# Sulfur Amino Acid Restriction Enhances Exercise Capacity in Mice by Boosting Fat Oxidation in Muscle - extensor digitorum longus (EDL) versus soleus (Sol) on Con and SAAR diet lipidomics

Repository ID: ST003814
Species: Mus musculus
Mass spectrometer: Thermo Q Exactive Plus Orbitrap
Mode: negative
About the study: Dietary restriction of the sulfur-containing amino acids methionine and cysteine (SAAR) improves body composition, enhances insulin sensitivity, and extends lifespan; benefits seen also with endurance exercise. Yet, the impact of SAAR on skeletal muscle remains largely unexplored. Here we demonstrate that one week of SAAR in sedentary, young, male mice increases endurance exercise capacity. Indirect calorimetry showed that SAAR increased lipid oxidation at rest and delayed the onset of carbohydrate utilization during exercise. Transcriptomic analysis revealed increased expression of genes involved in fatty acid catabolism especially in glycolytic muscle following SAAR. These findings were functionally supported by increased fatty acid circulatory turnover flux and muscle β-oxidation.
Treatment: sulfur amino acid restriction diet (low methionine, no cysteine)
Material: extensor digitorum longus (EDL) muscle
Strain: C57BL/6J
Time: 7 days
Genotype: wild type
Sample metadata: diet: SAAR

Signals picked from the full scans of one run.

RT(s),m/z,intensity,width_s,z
688,515.258,8.9e4,11,-
688,961.569,7.9e4,13,1
689,466.073,3.0e5,11,1
689,255.822,2.6e5,59,-
691,257.819,2.6e5,59,-
691,343.264,1.2e5,30,-
692,307.265,3.4e5,20,1
692,403.264,1.7e5,13,1
692,319.264,1.6e5,54,-
692,931.594,1.5e5,13,1
694,369.301,5.1e5,14,1
694,509.458,2.3e5,11,1
695,479.447,6.0e5,11,1
695,623.527,2.1e5,21,1
697,778.504,4.5e5,18,1
697,409.369,1.5e5,14,1
697,579.133,1.0e5,11,1
697,471.333,1.0e5,23,-
697,339.302,9.1e4,9,-
699,806.533,2.5e5,13,1
699,628.517,8.1e4,13,-
701,872.567,2.8e5,13,1
701,337.312,2.1e5,14,1
702,734.311,2.8e5,11,-
702,876.598,2.1e5,20,1
702,693.473,1.2e5,14,1
705,878.499,1.8e5,17,1
707,804.518,1.0e5,16,-
707,780.515,9.3e4,23,1
708,654.303,7.0e5,13,-
708,896.567,5.6e5,13,1
708,830.498,1.5e5,13,1
711,518.243,5.3e5,10,1
711,915.548,2.9e5,13,1
711,474.286,1.7e5,22,-
712,819.519,4.6e5,11,-
712,771.519,3.0e5,10,1
712,537.251,1.4e5,8,-
712,201.802,1.2e5,57,-
712,455.555,1.1e5,8,-
712,495.218,8.7e4,11,-
712,384.320,8.2e4,7,-
714,924.597,3.3e5,10,1
714,719.488,2.9e5,10,-
714,439.215,2.3e5,10,1
714,833.518,1.4e5,10,1
714,883.525,9.4e4,6,-
715,881.518,7.5e5,14,-
715,880.514,5.9e5,15,-
715,385.169,3.5e5,10,1
715,467.105,3.1e5,8,-
715,857.519,2.9e5,10,1
715,774.528,1.2e5,10,-
716,341.223,6.5e5,7,-
716,416.317,4.9e5,13,1
716,513.344,4.1e5,10,-
716,383.317,3.8e5,17,-
716,323.295,3.7e5,14,-
716,469.101,2.2e5,7,-
716,523.473,1.9e5,15,-
716,991.578,1.6e5,7,-
716,664.966,1.5e5,6,1
718,473.282,7.3e5,22,-
718,739.585,5.7e5,7,-
718,978.777,4.3e5,15,-
718,734.310,4.2e5,7,-
718,958.563,3.6e5,11,-
718,421.299,2.8e5,19,-
718,751.578,2.5e5,6,-
718,750.307,2.4e5,7,-
718,539.505,2.1e5,19,-
718,241.108,1.8e5,31,-
719,482.364,7.0e5,10,1
719,221.889,6.0e5,15,-
719,220.147,5.6e5,10,-
719,931.594,3.4e5,10,-
719,967.881,3.1e5,14,-
719,981.551,2.8e5,8,-
719,966.765,2.0e5,7,-
719,813.538,1.8e5,11,-
721,321.210,5.3e5,12,-
721,283.722,5.0e5,14,-
721,581.515,4.2e5,10,-
721,814.503,3.8e5,11,-
721,567.960,2.6e5,7,-
721,436.206,2.0e5,125,-
721,939.851,1.4e5,6,-
721,223.134,1.3e5,8,-
722,455.146,8.0e5,12,-
722,353.200,7.6e5,10,-
722,313.217,7.5e5,28,-
722,457.143,6.4e5,10,-
722,279.163,5.8e5,10,-
722,299.201,5.8e5,15,-
722,741.664,5.4e5,17,-
722,567.101,5.3e5,8,-
722,493.463,5.1e5,11,1
722,349.273,5.0e5,10,-
722,997.763,4.9e5,10,1
722,282.806,4.6e5,8,-
722,451.252,4.2e5,6,-
722,309.102,4.2e5,12,-
722,250.054,4.1e5,7,-
722,882.522,4.1e5,4,-
722,221.155,3.9e5,12,-
722,397.226,3.8e5,7,-
722,285.206,3.7e5,11,-
722,605.492,3.7e5,8,-
722,242.177,3.7e5,7,-
722,653.536,2.3e5,10,-
722,828.519,2.2e5,6,-
722,613.539,2.2e5,6,-
722,381.230,2.0e5,14,-
722,687.497,1.8e5,11,-
722,365.044,1.7e5,12,-
722,399.184,1.7e5,11,-
722,231.087,1.6e5,11,-
722,621.547,1.5e5,18,-
722,455.353,1.3e5,14,-
723,460.145,7.8e5,12,-
723,762.634,6.5e5,12,-
723,341.109,5.7e5,14,-
723,381.242,5.5e5,12,-
723,512.245,5.3e5,8,1
723,388.273,4.8e5,10,-
723,739.407,4.5e5,15,1
723,282.810,4.3e5,10,-
723,301.218,4.3e5,14,-
723,565.520,3.6e5,14,-
723,956.543,3.5e5,6,-
723,595.530,2.7e5,12,-
723,219.855,1.8e5,12,-
723,979.779,1.5e5,11,-
723,223.886,1.2e5,14,-
723,609.547,1.0e5,32,-
725,986.886,6.7e5,12,-
725,379.252,5.1e5,17,-
725,844.513,4.3e5,7,-
725,732.293,4.0e5,6,-
725,245.103,3.3e5,10,-
725,395.244,3.0e5,15,-
725,470.182,2.8e5,7,-
725,563.504,2.7e5,21,-
725,699.577,2.7e5,8,-
725,488.150,1.3e5,14,-
726,219.892,5.7e5,15,-
726,442.111,3.8e5,14,-
726,477.431,3.7e5,10,-
726,468.186,3.4e5,11,-
726,239.060,3.2e5,11,-
726,673.528,3.2e5,12,-
726,449.103,2.9e5,14,-
726,965.760,2.9e5,15,-
726,221.852,2.6e5,14,-
726,659.453,2.6e5,14,-
726,607.531,1.0e5,17,-
727,655.421,2.9e5,15,-
727,368.242,2.7e5,11,-
727,423.384,2.7e5,11,-
727,463.345,2.2e5,11,-
727,857.518,1.8e5,6,-
729,423.225,3.2e5,8,-
729,615.443,2.5e5,10,1
729,647.477,1.5e5,17,-
729,243.160,1.2e5,7,-
729,505.228,9.7e4,7,-
730,273.135,5.8e5,15,-
730,509.494,2.5e5,13,-
730,813.598,1.8e5,10,-
730,907.534,1.8e5,14,1
730,582.417,1.5e5,8,-
730,664.965,1.5e5,32,-
730,651.557,1.4e5,18,-
730,499.364,1.2e5,10,-
730,924.598,1.2e5,22,-
730,314.221,1.2e5,20,-
730,583.420,1.0e5,10,-
730,688.270,1.0e5,4,-
732,671.587,7.7e5,13,1
732,883.534,6.8e5,13,1
732,806.498,5.8e5,13,1
732,451.343,4.3e5,10,1
732,734.310,4.1e5,11,1
732,960.764,2.3e5,7,-
732,595.567,1.2e5,8,-
732,645.413,1.1e5,7,-
732,575.505,1.1e5,8,-
732,560.448,1.1e5,7,-
732,737.285,9.6e4,7,-
732,603.442,9.5e4,11,-
733,494.401,6.0e5,10,1
733,939.849,1.4e5,15,-
733,621.372,1.4e5,10,-
733,478.253,1.1e5,56,-
733,656.425,9.9e4,8,-
733,557.397,9.7e4,8,-
733,666.472,9.4e4,7,-
733,611.277,8.1e4,8,-
734,597.564,4.6e5,10,1
734,295.264,3.2e5,10,1
